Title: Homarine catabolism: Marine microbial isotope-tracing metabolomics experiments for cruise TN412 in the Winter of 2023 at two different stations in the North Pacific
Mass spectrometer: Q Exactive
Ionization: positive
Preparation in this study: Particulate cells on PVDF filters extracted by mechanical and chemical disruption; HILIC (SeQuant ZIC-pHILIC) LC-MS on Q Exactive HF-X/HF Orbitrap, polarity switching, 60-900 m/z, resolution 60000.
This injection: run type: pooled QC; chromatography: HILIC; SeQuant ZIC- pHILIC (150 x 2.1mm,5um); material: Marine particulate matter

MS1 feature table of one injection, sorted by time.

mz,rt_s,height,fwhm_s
295.988,910,4.0e4,16
245.025,911,3.6e5,30
420.901,911,2.0e5,39
161.970,911,1.8e5,29
496.866,911,1.6e5,24
241.003,911,6.3e4,32
700.859,911,5.3e4,31
264.013,911,3.8e4,19
563.893,911,3.3e4,15
94.066,912,5.7e4,54
296.972,913,1.1e5,22
252.977,913,9.1e4,19
163.075,913,3.7e4,19
236.985,914,8.0e4,29
60.058,914,4.4e4,13
262.034,914,3.7e4,19
223.977,915,2.3e5,55
205.001,915,7.1e4,24
816.949,915,4.4e4,9
333.968,915,4.2e4,23
83.039,915,3.5e4,22
336.326,915,3.2e4,23
77.039,915,5.2e4,23
195.959,915,3.7e4,25
91.055,917,1.3e5,235
113.109,917,8.0e4,47
251.985,917,7.1e4,39
470.882,917,5.1e4,20
126.092,917,3.2e4,23
114.092,917,3.6e5,158
179.981,918,2.5e5,31
80.050,918,7.0e4,65
206.991,918,4.5e4,28
92.037,919,3.3e5,10
98.072,919,2.6e5,41
266.977,919,6.1e4,16
104.071,923,2.6e5,8
95.050,923,1.5e5,23
135.102,923,3.2e4,52
94.546,924,1.9e5,41
85.077,927,8.1e4,5
216.095,927,5.9e4,21
367.094,929,2.9e5,82
309.041,929,1.5e5,76
292.014,929,1.2e5,40
585.862,929,3.7e4,14
312.041,930,4.9e4,17
269.035,931,4.9e4,17
74.061,933,1.8e5,33
95.050,933,1.4e5,8
363.960,933,5.0e4,44
244.975,933,4.6e4,39
101.028,933,3.3e4,14
61.040,934,3.5e5,36
118.035,934,1.4e5,24
384.934,934,1.2e5,42
340.944,934,5.2e4,43
242.977,934,1.5e5,40
284.004,934,1.3e5,39
348.967,935,1.1e5,46
468.904,935,5.0e4,23
350.965,935,3.7e4,19
260.988,936,6.8e4,40
243.978,936,5.1e4,18
195.025,939,2.2e5,13
268.993,941,4.0e4,9
253.016,942,5.1e4,16
286.001,942,3.7e4,57
98.072,946,2.5e5,5
224.979,946,9.2e4,51
282.970,946,4.2e4,37
313.143,946,3.9e4,29
138.027,946,3.4e4,27
165.051,947,3.5e4,6
98.072,949,2.4e5,7
125.045,949,1.3e5,528
341.994,949,4.6e4,28
450.948,949,3.9e4,42
473.964,949,3.8e4,35
102.022,950,2.2e5,43
95.050,952,1.5e5,25
349.969,953,3.4e4,47
95.044,954,2.0e5,22
241.943,954,4.1e4,29
114.559,954,3.8e4,55
74.061,955,1.8e5,6
83.038,955,6.8e4,26
60.058,955,5.4e4,34
61.040,956,3.4e5,16
84.064,957,3.7e4,37
113.109,958,6.4e4,5
98.072,959,2.7e5,12
60.058,959,4.7e4,39
165.064,959,3.8e4,95
92.037,960,3.3e5,72
94.546,962,1.4e5,22
102.022,964,2.1e5,12
304.977,964,3.9e4,13
166.098,966,3.3e4,14
61.040,967,3.3e5,5
86.097,967,7.2e4,89
215.089,967,4.8e4,7
103.087,967,3.4e4,8
101.028,972,3.9e4,33
100.076,974,1.5e5,264
112.062,974,1.2e5,10
126.041,974,1.1e5,370
167.068,974,6.2e4,43
112.087,974,4.0e4,48
62.061,975,2.8e5,89
98.072,975,2.6e5,10
80.050,975,7.5e4,41
97.040,975,5.2e4,14
96.056,975,3.8e4,32
159.022,975,3.6e4,11
70.066,976,9.1e4,37
77.039,976,5.3e4,60
95.050,978,1.9e5,32
119.069,978,1.6e5,476
113.109,978,6.4e4,18
98.072,981,2.8e5,9
93.022,981,1.3e5,362
93.070,981,6.6e4,99
152.047,981,4.6e4,92
102.022,983,2.3e5,13
118.035,983,1.8e5,75
318.112,983,1.4e5,514
101.028,983,4.1e4,16
94.546,984,1.4e5,13
123.007,984,3.6e4,47
127.073,984,3.6e4,36
242.020,986,5.6e4,46
352.980,987,4.4e4,36
319.114,987,4.0e4,47
88.076,988,2.3e5,77
197.008,991,1.4e5,404
189.160,991,4.7e4,17
102.022,993,2.4e5,10
75.056,993,2.3e5,59
113.109,993,7.6e4,18
184.029,993,7.5e4,24
84.012,995,3.6e5,94
95.050,995,1.7e5,13
94.546,995,1.3e5,11
227.018,999,1.1e5,279
544.939,999,3.3e4,5
98.072,1000,2.5e5,10
133.097,1001,7.8e4,19
88.076,1002,2.4e5,21
165.071,1002,1.6e5,129
112.051,1002,3.5e4,70
101.028,1002,3.5e4,16
92.037,1003,2.6e5,7
94.546,1003,1.3e5,10
116.071,1003,6.6e4,28
104.071,1005,3.5e5,110
182.031,1005,3.3e5,489
124.051,1007,3.7e4,6
98.072,1008,2.4e5,16
180.044,1009,3.7e4,24
95.050,1010,1.6e5,7
200.042,1010,7.9e4,149
226.021,1011,1.1e5,176
144.982,1013,1.7e5,195
94.546,1014,1.4e5,21
144.052,1014,3.2e4,18
95.044,1015,1.7e5,92
437.997,1015,4.2e4,87
113.109,1016,5.9e4,24
220.133,1016,4.7e4,81
542.940,1016,4.3e4,74
92.037,1017,2.9e5,42
146.980,1017,7.1e4,86
353.936,1018,3.3e4,109
201.039,1019,9.2e4,140
75.056,1020,2.4e5,27
88.076,1020,2.1e5,61
100.112,1020,5.4e4,89
166.071,1021,5.7e4,18
118.035,1023,1.8e5,34
95.050,1024,1.8e5,20
523.896,1024,3.6e4,100
182.077,1026,3.7e4,17
102.022,1028,2.6e5,44
77.039,1028,5.8e4,36
415.982,1028,4.6e4,14
83.039,1029,3.6e4,22
648.885,1029,3.4e4,35
95.050,1033,1.7e5,5
124.051,1033,3.6e4,28
185.026,1037,3.4e4,34
94.546,1038,1.2e5,18
112.062,1039,6.6e4,7
62.061,1040,2.4e5,4
104.071,1042,3.3e5,24
75.056,1042,2.3e5,8
94.546,1043,1.3e5,20
234.185,1043,3.3e4,31
257.267,1044,4.7e4,33
277.199,1047,9.5e4,675
